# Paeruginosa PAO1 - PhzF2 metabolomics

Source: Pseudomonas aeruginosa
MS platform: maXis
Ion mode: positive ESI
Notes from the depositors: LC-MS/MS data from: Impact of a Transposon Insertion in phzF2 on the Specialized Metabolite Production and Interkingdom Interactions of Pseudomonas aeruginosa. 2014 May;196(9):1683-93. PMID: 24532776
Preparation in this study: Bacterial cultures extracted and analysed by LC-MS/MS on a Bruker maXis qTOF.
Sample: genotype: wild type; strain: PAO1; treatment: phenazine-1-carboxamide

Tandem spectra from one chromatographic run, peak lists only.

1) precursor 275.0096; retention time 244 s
| m/z | rel. int. |
|---|---|
| 98.984 | 999 |
| 99.060 | 82 |
| 111.006 | 115 |
| 113.024 | 63 |
| 118.069 | 69 |
| 129.018 | 132 |
| 131.037 | 135 |
| 136.932 | 59 |
| 138.931 | 63 |
| 141.020 | 69 |
| 146.075 | 63 |
| 155.023 | 63 |
| 159.032 | 66 |
| 160.974 | 76 |
| 172.949 | 112 |
| 172.987 | 73 |
| 176.961 | 73 |
| 190.969 | 76 |
| 192.875 | 69 |
| 192.921 | 59 |
| 208.891 | 66 |
| 213.094 | 53 |
| 227.076 | 63 |
| 228.905 | 63 |
| 254.885 | 73 |
| 254.920 | 73 |

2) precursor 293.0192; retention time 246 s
| m/z | rel. int. |
|---|---|
| 87.011 | 87 |
| 97.027 | 229 |
| 98.985 | 999 |
| 99.011 | 73 |
| 100.072 | 69 |
| 101.025 | 149 |
| 105.016 | 194 |
| 111.010 | 73 |
| 113.026 | 66 |
| 115.036 | 59 |
| 117.959 | 83 |
| 120.081 | 69 |
| 129.019 | 191 |
| 130.050 | 76 |
| 131.032 | 80 |
| 141.019 | 270 |
| 142.025 | 80 |
| 142.901 | 76 |
| 143.954 | 66 |
| 154.121 | 66 |
| 154.951 | 66 |
| 158.041 | 73 |
| 159.027 | 104 |
| 166.086 | 62 |
| 168.048 | 83 |
| 172.059 | 73 |
| 190.958 | 83 |
| 192.991 | 66 |
| 195.005 | 52 |
| 231.899 | 66 |
| 233.039 | 69 |
| 236.876 | 66 |

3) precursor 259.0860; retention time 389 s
| m/z | rel. int. |
|---|---|
| 96.063 | 65 |
| 97.066 | 54 |
| 109.032 | 65 |
| 113.074 | 57 |
| 121.103 | 60 |
| 122.095 | 49 |
| 124.079 | 60 |
| 124.994 | 49 |
| 130.051 | 999 |
| 131.054 | 162 |
| 132.057 | 60 |
| 132.101 | 317 |
| 137.044 | 57 |
| 145.979 | 51 |
| 158.030 | 54 |
| 166.084 | 60 |
| 168.946 | 57 |
| 172.023 | 84 |
| 176.945 | 54 |
| 205.006 | 60 |
| 213.122 | 57 |
| 225.036 | 60 |

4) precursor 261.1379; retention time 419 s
| m/z | rel. int. |
|---|---|
| 86.098 | 111 |
| 114.057 | 105 |
| 115.060 | 67 |
| 122.105 | 62 |
| 130.049 | 390 |
| 132.103 | 999 |
| 133.103 | 111 |
| 134.107 | 44 |
| 140.002 | 53 |
| 140.070 | 56 |
| 142.053 | 62 |
| 152.074 | 62 |
| 152.103 | 59 |
| 152.125 | 62 |
| 172.028 | 79 |
| 178.084 | 67 |
| 190.038 | 62 |
| 195.116 | 94 |
| 204.036 | 56 |
| 213.118 | 62 |
| 218.887 | 67 |

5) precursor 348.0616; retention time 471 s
| m/z | rel. int. |
|---|---|
| 98.982 | 55 |
| 101.069 | 73 |
| 115.038 | 61 |
| 119.039 | 58 |
| 120.079 | 155 |
| 121.008 | 58 |
| 127.038 | 64 |
| 136.062 | 999 |
| 137.063 | 109 |
| 164.994 | 64 |
| 172.056 | 64 |
| 217.070 | 70 |
| 232.947 | 67 |

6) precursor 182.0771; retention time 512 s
| m/z | rel. int. |
|---|---|
| 91.055 | 696 |
| 92.054 | 82 |
| 95.050 | 498 |
| 96.054 | 183 |
| 99.969 | 82 |
| 107.050 | 253 |
| 108.048 | 78 |
| 109.067 | 303 |
| 117.933 | 78 |
| 118.064 | 155 |
| 118.939 | 93 |
| 119.050 | 999 |
| 120.052 | 109 |
| 123.044 | 482 |
| 124.049 | 54 |
| 136.075 | 311 |
| 137.072 | 74 |
| 170.906 | 93 |

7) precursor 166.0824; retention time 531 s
| m/z | rel. int. |
|---|---|
| 91.054 | 48 |
| 93.068 | 65 |
| 102.043 | 57 |
| 103.054 | 627 |
| 104.059 | 129 |
| 120.081 | 999 |
| 121.083 | 132 |

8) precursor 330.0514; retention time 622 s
| m/z | rel. int. |
|---|---|
| 97.994 | 77 |
| 98.987 | 89 |
| 105.069 | 73 |
| 112.041 | 93 |
| 113.080 | 97 |
| 117.996 | 222 |
| 119.040 | 53 |
| 120.087 | 89 |
| 134.101 | 101 |
| 135.088 | 97 |
| 136.007 | 162 |
| 136.062 | 999 |
| 137.064 | 206 |
| 138.056 | 97 |
| 140.133 | 101 |
| 143.084 | 113 |
| 149.063 | 85 |
| 166.053 | 81 |
| 172.075 | 81 |
| 175.048 | 105 |
| 192.008 | 81 |
| 229.012 | 77 |
| 229.997 | 93 |
| 328.119 | 81 |

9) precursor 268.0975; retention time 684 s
| m/z | rel. int. |
|---|---|
| 97.993 | 30 |
| 110.071 | 35 |
| 115.965 | 33 |
| 119.035 | 107 |
| 120.085 | 36 |
| 132.962 | 24 |
| 135.968 | 45 |
| 136.062 | 999 |
| 137.065 | 155 |
| 200.200 | 38 |
| 213.122 | 29 |

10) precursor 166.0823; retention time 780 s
| m/z | rel. int. |
|---|---|
| 91.056 | 61 |
| 93.070 | 58 |
| 102.041 | 55 |
| 103.054 | 999 |
| 104.058 | 205 |
| 107.047 | 90 |
| 118.065 | 64 |
| 119.075 | 49 |
| 120.080 | 647 |
| 121.083 | 104 |
| 159.971 | 55 |

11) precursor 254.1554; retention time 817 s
| m/z | rel. int. |
|---|---|
| 97.038 | 31 |
| 97.075 | 99 |
| 98.060 | 256 |
| 99.066 | 53 |
| 108.085 | 53 |
| 110.071 | 36 |
| 111.074 | 31 |
| 112.078 | 31 |
| 115.055 | 31 |
| 116.066 | 35 |
| 117.996 | 41 |
| 122.098 | 41 |
| 123.042 | 36 |
| 125.071 | 410 |
| 126.075 | 71 |
| 133.912 | 31 |
| 135.068 | 40 |
| 136.075 | 79 |
| 150.067 | 38 |
| 153.071 | 33 |
| 154.074 | 61 |
| 154.096 | 33 |
| 155.001 | 50 |
| 163.034 | 33 |
| 164.109 | 35 |
| 167.118 | 448 |
| 168.123 | 178 |
| 193.101 | 38 |
| 194.130 | 79 |
| 195.114 | 999 |
| 196.118 | 112 |
| 197.117 | 35 |
| 212.145 | 33 |
| 233.151 | 41 |
| 236.068 | 36 |
| 254.157 | 64 |

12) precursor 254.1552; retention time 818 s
| m/z | rel. int. |
|---|---|
| 98.059 | 208 |
| 99.011 | 44 |
| 111.074 | 39 |
| 119.049 | 67 |
| 120.102 | 36 |
| 122.103 | 50 |
| 123.043 | 38 |
| 123.095 | 38 |
| 125.071 | 331 |
| 126.073 | 34 |
| 135.029 | 36 |
| 136.077 | 97 |
| 136.936 | 48 |
| 145.065 | 44 |
| 150.094 | 34 |
| 152.067 | 38 |
| 153.039 | 43 |
| 153.068 | 68 |
| 154.074 | 39 |
| 156.094 | 34 |
| 158.080 | 44 |
| 165.066 | 39 |
| 167.118 | 406 |
| 168.118 | 70 |
| 171.059 | 39 |
| 173.101 | 39 |
| 174.110 | 44 |
| 182.978 | 36 |
| 187.067 | 39 |
| 192.072 | 43 |
| 194.126 | 58 |
| 195.114 | 999 |
| 196.114 | 171 |
| 198.000 | 39 |
| 204.061 | 39 |
| 244.877 | 41 |
